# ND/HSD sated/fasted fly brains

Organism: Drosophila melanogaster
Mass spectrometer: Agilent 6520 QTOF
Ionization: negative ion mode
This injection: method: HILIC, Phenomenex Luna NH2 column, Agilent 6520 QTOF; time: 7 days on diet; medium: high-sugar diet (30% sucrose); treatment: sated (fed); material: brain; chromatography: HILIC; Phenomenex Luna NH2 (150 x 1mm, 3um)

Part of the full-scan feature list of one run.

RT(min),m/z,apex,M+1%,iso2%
18.23,119.036,9.6e3,9,-
18.23,705.991,4.2e3,-,-
18.36,306.076,1.2e4,16,8
18.53,233.924,4.0e3,-,-
18.54,286.912,8.5e3,-,-
18.58,232.924,2.5e4,-,-
18.58,292.891,8.5e3,-,-
18.59,310.902,5.1e3,22,-
18.59,288.909,4.2e3,-,-
18.63,364.889,3.7e3,-,-
18.68,208.935,4.1e3,-,-
18.71,172.958,2.8e4,-,-
18.71,329.030,2.3e4,10,3
18.71,248.972,7.6e3,-,-
18.71,336.899,6.0e3,23,-
18.71,351.012,5.6e3,13,-
18.71,136.937,5.4e3,-,-
18.73,154.947,2.2e4,-,-
18.76,188.056,1.1e4,-,-
18.76,258.921,3.5e3,23,-
18.78,344.005,8.2e3,14,-
18.83,119.036,8.4e3,5,-
18.83,1040.039,8.0e3,26,-
18.84,174.040,4.1e5,8,2
18.84,130.051,7.2e4,6,-
18.84,196.022,1.3e4,8,2
18.84,114.020,9.1e3,-,-
18.84,115.004,7.9e3,8,-
18.84,371.070,6.7e3,15,-
18.84,211.995,4.8e3,-,-
18.86,88.041,8.4e3,-,-
18.86,156.029,7.6e3,-,-
18.98,117.028,6.4e3,11,-
18.99,115.013,7.4e3,-,-
19.01,137.037,4.8e4,-,-
19.01,172.967,2.6e4,-,-
19.01,133.024,2.5e4,5,-
19.01,154.957,2.0e4,-,-
19.01,119.030,1.4e4,-,-
19.01,116.972,3.5e3,-,-
19.03,241.011,3.9e3,-,-
19.13,174.045,3.2e4,-,-
19.14,1040.038,9.5e3,30,-
19.16,172.962,2.6e4,-,-
19.16,154.952,1.9e4,-,-
19.16,136.942,4.5e3,-,-
19.16,258.926,4.1e3,-,-
19.21,606.075,8.9e3,24,6
19.21,425.082,6.4e3,18,15
19.23,336.901,6.3e3,-,-
19.29,288.952,4.0e3,-,-
19.29,258.921,3.6e3,-,-
19.31,172.958,2.5e4,-,-
19.31,154.948,1.9e4,-,-
19.31,232.926,1.2e4,-,-
19.31,565.048,6.7e3,18,6
19.31,292.895,5.2e3,-,-
19.31,116.963,3.6e3,-,-
19.38,1040.038,8.4e3,28,-
19.38,424.032,6.6e3,-,-
19.38,502.009,6.2e3,22,-
19.39,346.056,8.6e4,13,2
19.39,361.074,2.4e4,-,-
19.39,368.038,5.9e3,-,-
19.39,291.083,5.4e3,-,-
19.41,466.014,4.5e3,14,-
19.43,444.032,1.1e4,14,-
19.43,459.050,3.7e3,-,-
19.46,187.001,3.5e3,10,-
19.49,165.019,2.1e5,9,1
19.51,121.030,2.4e5,9,1
19.51,77.041,1.5e4,7,-
19.51,284.978,4.6e3,11,-
19.74,198.918,7.8e3,-,-
19.79,216.928,1.8e4,-,-
19.79,336.887,4.9e3,-,-
19.83,174.947,4.2e4,-,-
19.83,194.946,1.6e4,-,-
19.83,236.903,1.3e4,-,-
19.84,334.878,9.5e3,9,-
19.84,96.970,4.3e3,-,-
19.93,176.937,1.6e4,-,-
19.93,314.897,1.4e4,-,-
19.93,254.914,9.7e3,-,-
19.94,232.906,5.8e3,-,-
19.96,394.846,3.9e3,16,-
20.01,436.819,3.6e3,-,-
20.04,1040.037,7.4e3,29,-
20.19,356.855,4.5e3,-,-
20.26,296.872,7.9e3,-,-
20.26,232.911,5.4e3,-,-
20.28,330.893,6.2e3,-,-
20.29,434.818,6.6e3,-,-
20.33,374.847,7.6e3,19,-
20.33,392.857,3.6e3,-,-
20.34,234.914,2.1e4,12,-
20.34,232.915,4.5e3,-,-
20.36,312.891,1.5e4,-,-
20.36,294.882,7.2e3,-,-
20.36,390.868,6.5e3,17,-
20.38,252.924,1.2e4,-,-
20.38,372.856,6.5e3,21,-
20.38,330.899,6.1e3,16,-
20.38,338.887,5.1e3,21,-
20.41,291.083,8.3e3,12,-
20.48,121.030,1.9e5,7,1
20.48,165.019,1.5e5,9,1
20.48,77.041,1.3e4,8,-
20.49,187.001,3.6e3,-,-
20.53,611.144,3.2e4,25,14
20.53,633.126,4.5e3,30,18
20.54,643.116,3.9e3,23,23
20.56,272.882,8.7e3,22,-
20.56,350.857,3.6e3,24,-
20.59,194.906,4.9e3,-,-
20.64,362.051,1.4e4,13,3
20.64,312.893,4.3e3,18,-
20.86,1040.037,8.6e3,25,-
21.06,347.039,1.4e4,14,4
21.14,166.023,5.2e3,-,-
21.63,205.035,4.1e3,-,-
21.64,191.020,2.3e4,8,-
21.64,456.968,3.8e3,30,16
21.66,197.040,9.4e4,-,-
21.66,116.026,1.5e4,-,-
21.68,378.991,2.1e4,-,-
21.68,301.014,1.1e4,-,-
21.68,377.994,6.1e3,-,-
21.68,372.971,5.5e3,17,-
22.18,167.978,5.5e3,-,-
22.18,323.933,5.2e3,17,-
22.73,441.040,1.0e4,-,-
22.74,426.022,2.7e4,13,3
23.03,234.920,5.5e3,13,14
23.06,955.971,8.9e3,23,38
23.16,338.988,5.5e3,-,-
23.33,116.963,4.3e3,-,-
23.49,1040.039,8.9e3,28,-
24.33,119.036,1.1e4,9,-
24.33,1040.037,1.1e4,23,-
24.36,210.919,4.1e3,-,-
24.38,208.935,4.1e3,-,-
24.39,352.857,4.5e3,31,-
25.08,980.016,2.8e5,21,4
25.08,805.985,3.3e4,15,-
25.08,119.036,1.5e4,7,-
25.08,1040.037,1.3e4,27,6
25.08,983.000,8.1e3,16,-
25.08,999.921,7.2e3,-,-
25.08,966.997,6.2e3,26,-
25.08,705.991,4.9e3,16,-
25.08,880.022,3.7e3,20,-
25.68,194.939,5.5e3,-,-
25.68,233.924,4.5e3,-,-
26.19,505.988,3.6e3,-,-
26.48,955.969,9.6e3,-,-
26.76,312.898,4.7e3,22,-
26.79,154.947,7.0e4,-,-
26.81,136.937,1.7e4,-,-
26.81,173.958,1.1e4,-,-
26.81,257.925,3.6e3,-,-
26.83,172.958,9.7e4,-,-
26.83,232.925,3.1e4,-,-
26.83,174.955,1.0e4,-,-
26.83,155.947,7.9e3,-,-
26.83,156.946,6.0e3,-,-
26.98,258.921,1.3e4,-,-
27.04,233.924,5.3e3,-,-
27.08,274.881,5.2e3,-,-
27.08,535.808,3.6e3,-,-
27.09,225.011,7.3e3,30,-
27.11,398.863,6.9e3,-,-
27.11,293.891,5.5e3,-,-
27.13,337.898,1.1e4,-,-
27.13,414.874,7.3e3,-,-
27.13,518.849,6.6e3,-,-
27.16,395.868,7.4e3,-,-
27.16,578.816,5.8e3,-,-
27.16,500.839,3.6e3,-,-
27.18,314.027,1.4e4,39,-
27.19,310.902,1.0e4,26,-
27.19,338.896,7.7e3,20,-
27.19,370.868,6.6e3,-,-
27.19,440.872,6.1e3,-,-
27.19,352.858,6.0e3,-,-
27.19,294.888,4.7e3,-,-
27.21,396.865,2.8e4,32,-
27.21,292.891,2.4e4,-,-
27.23,336.898,4.3e4,-,-
27.24,335.902,1.1e4,-,-
27.24,412.825,5.1e3,-,-
27.39,255.233,3.6e3,22,-
27.41,695.464,4.1e3,52,-
27.43,697.480,5.5e3,47,-
27.43,853.433,4.7e3,47,-
27.48,475.842,7.5e3,-,-
27.54,248.972,1.9e4,5,-
27.63,288.909,3.8e3,-,-
27.64,473.845,5.1e3,-,-
27.66,474.842,2.1e4,-,-
27.74,534.808,7.6e3,-,-
27.74,476.840,6.0e3,-,-
27.78,456.832,7.4e3,-,-
27.79,286.912,7.9e3,-,-
27.81,210.922,5.2e3,-,-
27.84,208.935,8.7e3,-,-
28.13,467.232,4.6e3,-,-
28.23,468.239,1.4e4,50,-
28.24,937.485,8.4e3,56,-
28.36,456.240,3.6e3,-,-
28.38,939.500,7.0e3,54,-
28.39,469.247,1.4e4,51,-
28.58,470.253,3.7e3,22,-
29.33,210.925,4.1e3,-,-
30.61,210.924,3.5e3,-,-
31.23,248.973,4.2e3,-,-
33.32,1040.038,1.6e4,26,6
35.11,248.974,3.8e3,-,-
